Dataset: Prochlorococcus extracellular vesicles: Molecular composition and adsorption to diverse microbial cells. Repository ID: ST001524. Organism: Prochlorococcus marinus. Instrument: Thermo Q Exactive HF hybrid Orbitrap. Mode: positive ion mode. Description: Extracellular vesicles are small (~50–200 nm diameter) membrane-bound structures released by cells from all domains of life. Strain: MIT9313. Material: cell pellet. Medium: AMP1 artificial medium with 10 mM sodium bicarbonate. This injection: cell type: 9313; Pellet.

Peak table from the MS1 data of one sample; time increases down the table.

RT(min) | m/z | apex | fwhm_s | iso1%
9.97 | 205.986 | 1.5e5 | 49 | -
9.97 | 211.984 | 1.5e5 | 62 | -
9.97 | 115.061 | 6.8e4 | 7 | -
9.99 | 289.929 | 5.6e5 | 43 | 28
9.99 | 287.932 | 3.3e5 | 45 | 32
9.99 | 293.923 | 9.0e4 | 57 | -
10.00 | 198.965 | 3.2e5 | 8 | -
10.00 | 200.962 | 2.6e5 | 8 | -
10.00 | 277.953 | 1.7e5 | 10 | 22
10.00 | 275.956 | 1.3e5 | 35 | -
10.00 | 296.882 | 1.3e5 | 6 | -
10.00 | 292.888 | 1.3e5 | 6 | -
10.00 | 293.931 | 1.0e5 | 7 | -
10.00 | 158.981 | 8.5e4 | 72 | -
10.00 | 202.960 | 6.4e4 | 7 | -
10.00 | 163.030 | 5.8e4 | 7 | -
10.02 | 183.034 | 6.1e5 | 32 | -
10.02 | 141.006 | 5.4e5 | 23 | 14
10.02 | 186.028 | 2.7e5 | 25 | -
10.02 | 294.885 | 2.0e5 | 6 | -
10.02 | 161.033 | 1.5e5 | 8 | -
10.02 | 217.894 | 6.2e4 | 5 | -
10.02 | 311.068 | 6.2e4 | 8 | -
10.02 | 203.043 | 5.9e4 | 8 | -
10.03 | 257.989 | 2.6e5 | 7 | -
10.03 | 259.987 | 2.4e5 | 7 | -
10.03 | 185.031 | 1.7e5 | 13 | -
10.03 | 159.017 | 9.2e4 | 14 | -
10.03 | 739.159 | 7.9e4 | 14 | -
10.03 | 261.984 | 7.8e4 | 7 | -
10.03 | 715.181 | 7.8e4 | 12 | -
10.03 | 773.139 | 6.2e4 | 9 | -
10.05 | 202.041 | 1.2e5 | 92 | -
10.05 | 187.144 | 9.2e4 | 18 | -
10.05 | 242.987 | 7.3e4 | 9 | -
10.05 | 256.987 | 7.3e4 | 5 | -
10.05 | 223.977 | 6.1e4 | 88 | -
10.06 | 240.023 | 5.1e5 | 15 | 27
10.06 | 198.997 | 2.3e5 | 9 | -
10.06 | 165.064 | 1.5e5 | 7 | -
